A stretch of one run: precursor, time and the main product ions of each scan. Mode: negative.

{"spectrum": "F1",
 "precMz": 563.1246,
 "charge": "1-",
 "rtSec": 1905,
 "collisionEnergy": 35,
 "msms": [[519.2443, 100.0]]}

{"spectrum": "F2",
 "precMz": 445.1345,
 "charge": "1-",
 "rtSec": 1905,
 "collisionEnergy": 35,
 "msms": [[160.9602, 6.8], [268.9237, 4.9], [401.2004, 100.0]]}

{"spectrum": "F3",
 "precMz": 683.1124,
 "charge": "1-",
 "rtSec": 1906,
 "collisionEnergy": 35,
 "msms": [[283.0610, 100.0], [326.9984, 4.5], [639.1814, 96.5]]}

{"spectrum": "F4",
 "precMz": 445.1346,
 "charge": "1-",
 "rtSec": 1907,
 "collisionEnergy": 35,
 "msms": [[161.0186, 8.2], [268.9530, 4.2], [401.2257, 100.0]]}

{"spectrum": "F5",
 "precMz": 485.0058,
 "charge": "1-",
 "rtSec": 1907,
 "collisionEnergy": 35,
 "msms": [[405.1139, 100.0]]}

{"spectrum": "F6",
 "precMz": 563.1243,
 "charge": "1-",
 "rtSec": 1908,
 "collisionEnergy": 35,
 "msms": [[519.2056, 100.0]]}

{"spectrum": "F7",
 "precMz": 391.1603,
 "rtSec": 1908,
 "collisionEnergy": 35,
 "msms": [[160.9619, 20.2], [179.0682, 6.4], [258.9361, 4.4], [345.1735, 100.0]]}

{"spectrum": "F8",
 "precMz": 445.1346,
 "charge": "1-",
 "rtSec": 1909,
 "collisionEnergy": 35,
 "msms": [[160.9658, 7.1], [268.9566, 4.6], [401.2261, 100.0]]}

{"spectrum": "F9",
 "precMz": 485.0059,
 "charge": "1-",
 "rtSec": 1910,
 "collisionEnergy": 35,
 "msms": [[405.1141, 100.0]]}

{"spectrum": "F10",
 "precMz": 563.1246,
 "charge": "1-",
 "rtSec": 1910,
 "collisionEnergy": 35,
 "msms": [[519.2755, 100.0]]}

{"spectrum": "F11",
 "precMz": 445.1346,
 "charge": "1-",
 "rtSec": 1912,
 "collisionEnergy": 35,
 "msms": [[160.9738, 7.5], [401.1935, 100.0]]}

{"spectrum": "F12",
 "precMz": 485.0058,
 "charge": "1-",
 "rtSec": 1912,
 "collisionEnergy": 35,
 "msms": [[405.1069, 100.0]]}

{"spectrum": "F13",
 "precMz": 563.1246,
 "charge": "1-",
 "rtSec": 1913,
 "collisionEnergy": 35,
 "msms": [[519.2564, 100.0]]}

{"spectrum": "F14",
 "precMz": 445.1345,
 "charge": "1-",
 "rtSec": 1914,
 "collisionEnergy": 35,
 "msms": [[160.9482, 6.5], [269.0392, 4.4], [401.1727, 100.0]]}

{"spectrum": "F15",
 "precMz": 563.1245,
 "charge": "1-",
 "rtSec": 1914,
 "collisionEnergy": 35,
 "msms": [[519.1968, 100.0]]}

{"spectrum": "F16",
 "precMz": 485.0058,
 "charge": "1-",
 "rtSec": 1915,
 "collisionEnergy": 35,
 "msms": [[405.1008, 100.0]]}

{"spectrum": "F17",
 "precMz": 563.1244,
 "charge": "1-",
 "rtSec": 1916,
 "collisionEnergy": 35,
 "msms": [[519.1896, 100.0]]}

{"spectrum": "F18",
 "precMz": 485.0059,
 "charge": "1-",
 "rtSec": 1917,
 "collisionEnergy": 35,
 "msms": [[405.1157, 100.0]]}

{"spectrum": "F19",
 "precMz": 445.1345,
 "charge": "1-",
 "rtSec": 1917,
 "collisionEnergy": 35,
 "msms": [[160.9007, 6.5], [401.2264, 100.0]]}

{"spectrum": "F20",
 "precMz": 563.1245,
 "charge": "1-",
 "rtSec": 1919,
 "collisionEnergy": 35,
 "msms": [[519.2326, 100.0]]}

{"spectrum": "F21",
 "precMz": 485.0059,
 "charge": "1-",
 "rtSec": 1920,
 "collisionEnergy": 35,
 "msms": [[405.0958, 100.0]]}

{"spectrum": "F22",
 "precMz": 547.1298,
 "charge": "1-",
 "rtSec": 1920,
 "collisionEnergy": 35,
 "msms": [[503.2800, 100.0]]}

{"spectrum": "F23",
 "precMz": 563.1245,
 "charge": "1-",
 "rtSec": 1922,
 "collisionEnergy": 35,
 "msms": [[519.2606, 100.0]]}

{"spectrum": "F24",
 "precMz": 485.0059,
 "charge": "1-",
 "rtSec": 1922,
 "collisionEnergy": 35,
 "msms": [[405.1341, 100.0]]}

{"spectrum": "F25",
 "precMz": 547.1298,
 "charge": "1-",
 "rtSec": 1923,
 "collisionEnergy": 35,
 "msms": [[503.2308, 100.0]]}

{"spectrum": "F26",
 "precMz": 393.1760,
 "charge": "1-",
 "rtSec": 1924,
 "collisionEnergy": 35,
 "msms": [[179.0322, 49.1], [241.0939, 6.5], [347.0777, 100.0]]}

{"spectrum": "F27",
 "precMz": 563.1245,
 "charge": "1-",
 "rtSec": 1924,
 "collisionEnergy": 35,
 "msms": [[519.2870, 100.0]]}

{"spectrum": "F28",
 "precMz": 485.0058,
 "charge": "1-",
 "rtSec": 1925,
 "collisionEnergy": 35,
 "msms": [[405.1021, 100.0]]}

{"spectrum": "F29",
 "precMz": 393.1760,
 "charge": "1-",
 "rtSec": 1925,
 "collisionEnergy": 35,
 "msms": [[160.0623, 13.3], [179.0553, 38.4], [179.9746, 18.3], [322.1157, 11.1], [347.1142, 11.4], [348.1369, 100.0], [376.2533, 29.2], [377.0257, 16.4]]}

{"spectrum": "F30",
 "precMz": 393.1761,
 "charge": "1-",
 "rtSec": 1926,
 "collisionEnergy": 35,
 "msms": [[179.0204, 53.9], [240.9448, 9.5], [347.1526, 100.0]]}

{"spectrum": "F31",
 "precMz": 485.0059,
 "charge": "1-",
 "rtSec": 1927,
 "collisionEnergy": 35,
 "msms": [[405.1151, 100.0]]}

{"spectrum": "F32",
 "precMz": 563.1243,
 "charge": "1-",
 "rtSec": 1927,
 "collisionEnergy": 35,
 "msms": [[518.7023, 5.7], [519.3150, 100.0]]}

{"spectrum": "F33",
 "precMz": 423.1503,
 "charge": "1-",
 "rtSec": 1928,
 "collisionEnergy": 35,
 "msms": [[130.8643, 10.4], [143.0679, 4.5], [157.0424, 12.2], [172.9564, 13.0], [174.9742, 26.7], [214.8890, 10.2], [241.1468, 16.4], [305.2619, 7.2], [317.2864, 5.8], [337.0620, 5.7], [361.1920, 12.6], [363.2703, 44.5], [387.2170, 5.3], [405.2093, 100.0]]}

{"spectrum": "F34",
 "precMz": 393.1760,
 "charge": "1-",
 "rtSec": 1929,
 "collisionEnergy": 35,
 "msms": [[179.0303, 36.9], [241.0345, 6.4], [347.1673, 100.0]]}

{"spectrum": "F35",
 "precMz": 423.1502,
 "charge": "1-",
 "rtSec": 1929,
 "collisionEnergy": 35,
 "msms": [[156.8472, 11.3], [173.0458, 15.4], [175.0536, 39.9], [190.9316, 7.2], [192.9764, 7.5], [214.9445, 13.6], [241.1104, 13.2], [361.1492, 7.5], [363.2768, 59.1], [377.3493, 7.6], [379.1367, 8.3], [387.1127, 17.7], [404.1750, 7.2], [405.2581, 100.0]]}

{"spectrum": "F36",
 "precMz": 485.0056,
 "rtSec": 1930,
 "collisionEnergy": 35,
 "msms": [[405.0967, 100.0]]}

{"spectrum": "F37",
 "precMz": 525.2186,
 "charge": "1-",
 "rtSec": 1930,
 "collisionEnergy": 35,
 "msms": [[335.0923, 5.0], [345.2996, 6.2], [360.8476, 5.5], [366.3655, 6.0], [373.3630, 10.7], [439.2891, 5.7], [473.4625, 5.7], [478.0789, 5.1], [479.3243, 100.0], [481.2238, 20.1], [483.2473, 7.5], [505.4700, 5.5], [507.1689, 18.7], [508.4446, 7.9]]}

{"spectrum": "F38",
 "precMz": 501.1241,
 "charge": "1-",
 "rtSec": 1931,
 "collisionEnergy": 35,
 "msms": [[162.9883, 100.0], [272.2569, 4.0], [306.1361, 19.1], [325.1725, 7.8], [337.1349, 20.8], [439.1482, 5.5], [457.4187, 4.6], [483.1577, 16.1]]}

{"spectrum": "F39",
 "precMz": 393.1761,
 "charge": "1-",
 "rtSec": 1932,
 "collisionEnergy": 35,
 "msms": [[160.9716, 4.3], [179.0838, 18.9], [241.0814, 5.0], [347.1467, 100.0]]}

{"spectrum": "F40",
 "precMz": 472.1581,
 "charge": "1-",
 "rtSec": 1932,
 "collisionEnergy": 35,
 "msms": [[300.1772, 43.7], [343.0534, 23.2], [385.2657, 8.0], [404.2310, 100.0], [411.1960, 8.2], [429.2627, 14.3], [454.1913, 23.2]]}

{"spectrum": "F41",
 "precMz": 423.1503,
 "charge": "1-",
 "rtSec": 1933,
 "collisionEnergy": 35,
 "msms": [[131.0850, 4.8], [143.0145, 5.9], [156.9747, 12.8], [173.0152, 26.8], [174.9150, 44.8], [191.1259, 8.9], [214.9568, 4.5], [241.0892, 13.2], [305.3299, 8.2], [334.8367, 4.7], [361.2648, 13.4], [363.2189, 59.8], [387.1100, 7.5], [405.2483, 100.0]]}

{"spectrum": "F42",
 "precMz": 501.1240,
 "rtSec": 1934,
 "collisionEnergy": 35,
 "msms": [[163.0637, 100.0], [306.0160, 5.0], [325.2083, 9.2], [337.1270, 12.4], [439.2942, 4.9], [457.1392, 4.6], [483.2599, 14.9]]}

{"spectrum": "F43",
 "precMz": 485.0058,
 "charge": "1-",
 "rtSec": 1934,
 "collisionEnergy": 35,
 "msms": [[405.0878, 100.0], [440.1310, 4.2]]}

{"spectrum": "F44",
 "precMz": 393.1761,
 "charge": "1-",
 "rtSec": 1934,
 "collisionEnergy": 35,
 "msms": [[178.9021, 9.8], [347.1229, 100.0]]}

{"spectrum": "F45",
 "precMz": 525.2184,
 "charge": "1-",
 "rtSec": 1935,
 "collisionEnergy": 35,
 "msms": [[349.2714, 6.6], [361.0389, 4.3], [363.3533, 10.8], [373.1934, 38.6], [433.2677, 4.2], [435.1710, 4.3], [479.3032, 100.0], [481.1113, 7.5], [489.2896, 5.5], [507.2277, 8.6]]}

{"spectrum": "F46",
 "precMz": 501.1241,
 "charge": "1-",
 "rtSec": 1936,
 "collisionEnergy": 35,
 "msms": [[163.0208, 100.0], [325.1439, 9.5], [337.1677, 21.4], [439.2345, 5.8], [457.1401, 5.0], [483.2238, 11.3]]}

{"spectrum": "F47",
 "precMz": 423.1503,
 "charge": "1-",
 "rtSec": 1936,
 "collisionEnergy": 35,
 "msms": [[143.1634, 7.4], [156.9579, 11.4], [161.0484, 11.5], [175.0115, 46.0], [190.9823, 8.7], [214.9774, 10.6], [241.0953, 27.2], [335.1705, 9.2], [343.0036, 7.3], [347.2516, 13.3], [361.2596, 10.3], [363.2345, 71.3], [387.2259, 19.0], [405.1802, 100.0]]}

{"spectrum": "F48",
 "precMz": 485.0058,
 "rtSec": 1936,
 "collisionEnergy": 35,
 "msms": [[405.1057, 100.0], [440.2013, 4.5]]}

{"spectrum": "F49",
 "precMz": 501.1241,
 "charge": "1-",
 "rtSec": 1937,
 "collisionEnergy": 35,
 "msms": [[162.9879, 100.0], [164.0547, 13.6], [325.1318, 11.4], [337.1215, 16.4], [457.1925, 4.2], [483.2637, 9.8], [484.3137, 10.9]]}

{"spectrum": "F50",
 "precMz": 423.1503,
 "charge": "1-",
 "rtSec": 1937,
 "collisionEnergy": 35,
 "msms": [[157.0099, 18.8], [173.0039, 17.9], [174.9401, 57.3], [176.0660, 8.7], [179.0157, 8.1], [215.0276, 9.4], [305.2192, 10.4], [362.7126, 18.4], [363.3236, 55.1], [364.1909, 36.1], [387.1635, 9.0], [388.3059, 9.7], [405.2071, 100.0], [406.3255, 55.9]]}

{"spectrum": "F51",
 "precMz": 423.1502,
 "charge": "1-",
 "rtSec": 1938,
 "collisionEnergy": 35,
 "msms": [[130.9856, 8.0], [156.9602, 16.2], [172.9961, 23.5], [175.0056, 25.2], [193.0480, 11.5], [235.1521, 6.2], [241.1036, 6.2], [305.1530, 5.1], [317.3644, 6.3], [361.2410, 9.5], [363.1900, 52.5], [379.2894, 5.3], [387.1942, 6.5], [405.1826, 100.0]]}

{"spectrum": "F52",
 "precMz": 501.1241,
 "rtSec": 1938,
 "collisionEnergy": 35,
 "msms": [[162.9805, 100.0], [325.1656, 8.8], [337.1943, 15.7], [439.3062, 5.1], [483.1484, 9.8]]}

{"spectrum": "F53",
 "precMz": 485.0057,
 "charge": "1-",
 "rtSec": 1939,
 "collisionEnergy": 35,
 "msms": [[321.0129, 4.2], [405.1104, 100.0]]}

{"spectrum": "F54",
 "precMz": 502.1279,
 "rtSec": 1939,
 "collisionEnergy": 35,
 "msms": [[162.9665, 100.0], [164.0822, 20.5], [174.9664, 5.0], [325.1717, 13.7], [326.1356, 4.2], [337.1154, 17.6], [439.2619, 6.9], [483.2115, 12.3], [484.2726, 14.4]]}

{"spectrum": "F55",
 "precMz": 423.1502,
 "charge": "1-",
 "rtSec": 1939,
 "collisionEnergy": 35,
 "msms": [[130.9903, 8.7], [157.0033, 20.6], [172.9993, 24.2], [175.0141, 47.3], [176.0058, 5.7], [179.1279, 8.0], [305.2297, 8.0], [361.1471, 14.8], [363.1601, 61.6], [364.1771, 25.3], [387.2113, 11.7], [388.2573, 7.8], [405.2340, 100.0], [406.2564, 36.0]]}

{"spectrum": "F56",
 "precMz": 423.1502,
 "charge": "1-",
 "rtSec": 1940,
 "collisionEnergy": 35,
 "msms": [[157.0320, 14.8], [160.8076, 5.2], [173.0375, 19.4], [175.0078, 21.3], [178.8788, 4.5], [191.1081, 6.5], [193.0239, 4.6], [215.1185, 7.7], [240.9003, 8.6], [335.1655, 4.6], [361.2501, 6.8], [363.2010, 64.9], [387.1413, 8.8], [405.2620, 100.0]]}

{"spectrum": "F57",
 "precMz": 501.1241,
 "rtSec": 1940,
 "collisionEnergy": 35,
 "msms": [[163.0447, 100.0], [325.0702, 11.0], [337.1745, 14.9], [421.1675, 5.1], [439.2922, 7.3], [457.1443, 5.2], [483.1971, 15.8]]}

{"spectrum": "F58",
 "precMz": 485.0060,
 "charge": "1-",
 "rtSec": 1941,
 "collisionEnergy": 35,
 "msms": [[405.0997, 100.0]]}

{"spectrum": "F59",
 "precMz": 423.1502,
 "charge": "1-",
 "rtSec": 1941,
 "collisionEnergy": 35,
 "msms": [[130.9505, 8.3], [156.9605, 17.1], [173.0527, 30.5], [174.9512, 57.4], [191.0921, 8.7], [193.0203, 7.2], [215.0580, 9.0], [305.1973, 7.6], [361.0694, 9.9], [363.0918, 70.8], [364.1738, 14.9], [387.0796, 9.4], [405.1797, 100.0], [406.2816, 20.6]]}

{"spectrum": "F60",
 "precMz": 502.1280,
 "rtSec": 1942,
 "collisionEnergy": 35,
 "msms": [[162.9691, 100.0], [164.0369, 27.8], [174.9716, 6.6], [325.1511, 16.6], [326.2043, 4.1], [337.1609, 16.2], [338.1221, 7.0], [457.3011, 4.8], [458.2316, 4.6], [483.1373, 13.4], [484.2744, 11.7]]}

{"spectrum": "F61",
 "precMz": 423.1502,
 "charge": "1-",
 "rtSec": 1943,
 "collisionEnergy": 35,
 "msms": [[130.9698, 8.6], [156.9947, 20.6], [173.0734, 22.6], [174.9188, 44.4], [191.0858, 8.8], [192.9367, 10.5], [215.1248, 6.2], [241.0620, 5.9], [337.0355, 4.3], [361.2696, 12.7], [363.2899, 55.8], [387.2211, 8.9], [405.2237, 100.0]]}

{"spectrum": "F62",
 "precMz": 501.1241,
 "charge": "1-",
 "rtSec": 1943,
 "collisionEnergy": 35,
 "msms": [[162.9779, 100.0], [175.0149, 4.7], [325.1279, 12.0], [337.1368, 17.1], [421.1573, 4.6], [455.2724, 4.3], [457.1707, 5.8], [483.2846, 18.3]]}

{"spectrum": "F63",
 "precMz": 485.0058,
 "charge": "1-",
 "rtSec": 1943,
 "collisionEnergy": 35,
 "msms": [[405.0993, 100.0]]}

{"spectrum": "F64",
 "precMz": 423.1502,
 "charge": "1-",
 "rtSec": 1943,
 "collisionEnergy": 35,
 "msms": [[128.9738, 6.7], [156.9930, 18.3], [173.0390, 33.5], [174.9882, 44.5], [191.1722, 5.6], [215.1006, 6.1], [305.2065, 10.5], [337.0465, 5.9], [361.1612, 9.4], [363.1478, 65.8], [364.1873, 17.2], [387.2730, 6.7], [405.2166, 100.0], [406.2107, 21.1]]}

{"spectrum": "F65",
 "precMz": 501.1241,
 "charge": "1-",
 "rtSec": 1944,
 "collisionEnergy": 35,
 "msms": [[163.0380, 100.0], [163.9305, 30.6], [325.1017, 9.2], [337.1734, 12.8], [338.2548, 10.2], [439.2258, 4.4], [457.5530, 6.8], [483.4539, 7.0], [484.4027, 20.1]]}

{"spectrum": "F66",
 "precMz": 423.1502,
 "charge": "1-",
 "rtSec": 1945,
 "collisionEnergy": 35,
 "msms": [[142.9324, 5.0], [157.0342, 35.6], [160.9576, 8.6], [173.0635, 32.3], [174.9857, 40.2], [178.8440, 6.1], [191.0343, 7.5], [193.1410, 5.1], [215.1588, 7.0], [305.2988, 7.6], [363.2649, 67.8], [379.0441, 6.4], [387.3010, 5.6], [405.1817, 100.0]]}

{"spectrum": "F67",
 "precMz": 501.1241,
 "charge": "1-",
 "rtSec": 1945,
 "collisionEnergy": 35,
 "msms": [[163.0198, 100.0], [174.9801, 4.7], [325.1487, 8.7], [337.1688, 17.8], [421.0885, 5.0], [439.1513, 6.2], [457.2068, 5.5], [483.2262, 12.4]]}

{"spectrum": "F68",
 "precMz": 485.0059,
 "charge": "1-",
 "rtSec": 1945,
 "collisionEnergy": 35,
 "msms": [[405.1099, 100.0]]}

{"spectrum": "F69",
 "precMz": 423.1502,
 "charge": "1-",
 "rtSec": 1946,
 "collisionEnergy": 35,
 "msms": [[130.9811, 5.9], [156.9708, 24.5], [173.0525, 28.8], [175.0003, 44.8], [191.1016, 5.7], [192.9228, 8.4], [215.0343, 13.4], [305.2367, 9.5], [361.2859, 15.6], [363.2773, 75.2], [364.2542, 13.1], [387.2083, 9.2], [405.1943, 100.0], [406.2777, 28.9]]}

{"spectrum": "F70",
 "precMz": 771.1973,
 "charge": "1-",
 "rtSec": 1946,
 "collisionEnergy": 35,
 "msms": [[271.1507, 4.7], [433.2189, 6.3], [591.3026, 42.5], [609.2001, 100.0], [651.2767, 7.1]]}

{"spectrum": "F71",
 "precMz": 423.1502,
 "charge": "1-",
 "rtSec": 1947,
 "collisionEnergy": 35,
 "msms": [[128.9663, 4.9], [130.9177, 12.4], [143.0132, 4.7], [156.9709, 19.0], [173.0349, 29.9], [174.9160, 44.1], [191.1579, 5.3], [215.0943, 13.0], [234.7630, 6.0], [247.1181, 5.4], [305.1738, 21.1], [361.2925, 8.7], [363.2126, 61.6], [405.1935, 100.0]]}

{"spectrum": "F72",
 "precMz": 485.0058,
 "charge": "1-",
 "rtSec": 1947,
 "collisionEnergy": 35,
 "msms": [[405.1118, 100.0]]}

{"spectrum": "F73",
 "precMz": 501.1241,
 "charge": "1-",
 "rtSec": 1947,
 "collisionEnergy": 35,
 "msms": [[163.0011, 100.0], [174.9417, 5.1], [325.2596, 8.8], [337.2031, 15.9], [357.1397, 7.4], [421.1194, 5.5], [439.2992, 4.0], [455.3514, 8.1], [457.2481, 4.8], [483.1456, 13.9]]}

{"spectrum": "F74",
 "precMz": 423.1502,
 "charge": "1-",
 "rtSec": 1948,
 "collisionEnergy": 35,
 "msms": [[130.9533, 9.0], [156.9264, 26.3], [173.0649, 37.0], [174.9507, 55.7], [178.9502, 7.3], [191.0541, 12.9], [214.9421, 15.0], [305.2040, 12.3], [361.2024, 17.5], [363.1490, 77.0], [364.2693, 17.1], [387.0353, 7.3], [405.2145, 100.0], [406.2568, 23.6]]}

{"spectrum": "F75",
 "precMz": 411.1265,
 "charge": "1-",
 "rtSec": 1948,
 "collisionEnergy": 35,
 "msms": [[117.9974, 53.7], [143.9451, 100.0], [159.9785, 12.3], [161.0263, 4.5], [247.1244, 11.3], [270.9351, 4.6], [279.2203, 28.6], [362.1861, 11.9], [363.2362, 8.1], [364.9113, 12.2], [375.1822, 8.4], [393.0704, 7.1]]}

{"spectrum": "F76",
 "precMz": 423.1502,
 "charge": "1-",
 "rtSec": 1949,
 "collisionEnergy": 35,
 "msms": [[130.9281, 4.8], [156.8776, 9.0], [173.0337, 16.5], [174.9578, 27.4], [192.7916, 6.2], [215.0663, 6.6], [305.2118, 12.3], [361.3360, 9.7], [363.1938, 54.0], [387.2328, 9.2], [405.1636, 100.0]]}

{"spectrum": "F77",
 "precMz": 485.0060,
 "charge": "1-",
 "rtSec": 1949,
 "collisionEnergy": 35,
 "msms": [[405.1087, 100.0]]}

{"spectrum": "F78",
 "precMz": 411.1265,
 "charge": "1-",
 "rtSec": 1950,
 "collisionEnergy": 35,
 "msms": [[118.0261, 69.4], [143.9224, 100.0], [160.0213, 7.1], [160.9636, 4.0], [247.1762, 6.4], [279.2098, 33.6], [362.1369, 18.9], [363.1972, 4.6], [365.2009, 6.4], [369.1840, 4.3], [375.2147, 6.1]]}

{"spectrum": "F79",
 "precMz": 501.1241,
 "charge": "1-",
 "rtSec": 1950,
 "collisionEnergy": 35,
 "msms": [[163.0464, 100.0], [175.0801, 5.3], [325.1603, 8.1], [337.1965, 18.6], [357.2031, 10.6], [421.1886, 6.1], [439.2254, 7.7], [455.2295, 10.0], [457.3602, 6.5], [482.1314, 5.0], [483.1407, 15.7]]}

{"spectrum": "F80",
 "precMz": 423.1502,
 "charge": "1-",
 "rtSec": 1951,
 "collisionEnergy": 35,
 "msms": [[156.9999, 21.4], [173.0878, 39.0], [174.9365, 75.6], [175.9733, 9.2], [190.8908, 10.9], [193.0076, 11.3], [215.0560, 11.8], [305.2870, 11.7], [335.1388, 11.9], [363.1720, 95.6], [364.2639, 29.1], [387.2804, 8.7], [405.2008, 100.0], [406.2796, 49.5]]}

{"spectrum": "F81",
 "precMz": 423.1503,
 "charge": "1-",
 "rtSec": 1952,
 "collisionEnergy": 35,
 "msms": [[156.9694, 17.8], [160.9508, 4.3], [173.0561, 32.1], [174.9973, 34.4], [178.8173, 7.3], [214.9092, 8.2], [235.2303, 4.9], [287.1511, 7.1], [305.1695, 6.2], [361.2132, 16.7], [363.2035, 44.9], [387.2617, 7.4], [405.2457, 100.0]]}

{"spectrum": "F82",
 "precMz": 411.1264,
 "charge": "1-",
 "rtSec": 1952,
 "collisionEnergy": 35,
 "msms": [[117.9994, 47.1], [143.9940, 100.0], [159.9398, 15.9], [161.0365, 7.3], [247.0723, 5.9], [279.1092, 26.1], [362.2031, 5.6], [365.1842, 4.7], [375.3221, 7.0]]}

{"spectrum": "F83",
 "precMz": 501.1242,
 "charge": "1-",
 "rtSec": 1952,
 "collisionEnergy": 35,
 "msms": [[162.9874, 100.0], [325.0300, 8.7], [337.1985, 19.8], [357.3040, 10.6], [421.2303, 5.5], [439.2373, 5.7], [454.2228, 4.5], [455.2664, 6.6], [457.0984, 6.7], [483.1478, 14.2]]}

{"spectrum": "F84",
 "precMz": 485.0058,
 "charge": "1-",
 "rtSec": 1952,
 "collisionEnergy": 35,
 "msms": [[405.1073, 100.0]]}

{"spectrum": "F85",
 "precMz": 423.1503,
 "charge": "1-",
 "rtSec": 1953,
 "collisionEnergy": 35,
 "msms": [[156.9753, 17.9], [173.0387, 26.3], [174.9484, 41.7], [191.0756, 5.8], [193.0229, 6.0], [214.9788, 6.8], [305.1841, 8.5], [337.0617, 5.2], [361.1555, 6.9], [363.1956, 48.0], [364.2294, 10.6], [387.2143, 9.1], [405.1753, 100.0], [406.3104, 16.3]]}

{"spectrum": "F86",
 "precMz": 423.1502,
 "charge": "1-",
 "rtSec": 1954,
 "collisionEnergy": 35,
 "msms": [[130.9709, 9.8], [156.9321, 15.9], [173.0925, 22.3], [174.8842, 35.1], [190.9997, 6.3], [193.1515, 5.4], [305.1370, 6.4], [343.1009, 6.7], [361.2837, 9.6], [363.1220, 38.5], [376.7082, 6.8], [377.4187, 8.4], [387.2658, 18.1], [405.3400, 100.0]]}

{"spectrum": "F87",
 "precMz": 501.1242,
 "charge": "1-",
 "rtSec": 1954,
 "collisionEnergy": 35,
 "msms": [[162.9725, 100.0], [325.2260, 8.5], [337.1499, 18.5], [357.2426, 14.0], [421.1614, 7.4], [439.3122, 9.2], [454.5463, 4.2], [483.1461, 12.5]]}

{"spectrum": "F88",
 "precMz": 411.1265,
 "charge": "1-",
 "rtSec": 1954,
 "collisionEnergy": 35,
 "msms": [[118.0277, 57.9], [143.9296, 100.0], [159.9685, 10.2], [160.9825, 4.0], [279.2023, 29.5], [362.1132, 5.8], [365.2113, 8.5], [375.2107, 6.4]]}

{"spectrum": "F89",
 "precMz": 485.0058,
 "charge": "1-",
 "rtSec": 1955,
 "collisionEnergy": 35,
 "msms": [[321.0311, 4.2], [405.0811, 100.0]]}

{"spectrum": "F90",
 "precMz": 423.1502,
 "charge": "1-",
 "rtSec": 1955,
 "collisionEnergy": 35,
 "msms": [[156.9391, 15.0], [172.9227, 33.5], [174.9950, 49.0], [178.9882, 6.1], [191.0767, 11.0], [193.0924, 9.7], [215.1308, 11.5], [305.1543, 8.1], [335.1021, 5.9], [337.2150, 6.1], [363.2096, 64.3], [364.2519, 23.3], [405.1949, 100.0], [406.2509, 37.4]]}

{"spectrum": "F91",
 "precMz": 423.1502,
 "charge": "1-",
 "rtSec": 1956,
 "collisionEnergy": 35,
 "msms": [[131.0002, 9.3], [156.9876, 23.9], [173.0938, 36.3], [174.9565, 52.9], [191.1520, 12.4], [192.9567, 8.5], [215.0328, 9.4], [305.1808, 18.7], [361.0081, 16.9], [363.2032, 64.9], [377.1679, 16.0], [379.1764, 13.6], [387.2979, 8.2], [405.2208, 100.0]]}

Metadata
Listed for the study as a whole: Petroselinum crispum, blank sample
Instrument: LTQ-FT (Thermo Fisher Scientific)
Sample: cultivar: Paramount; tissue: root; treatment: cultivation shelf grown; organism: Petroselinum crispum
Data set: LC-MS analysis of parsley
Repository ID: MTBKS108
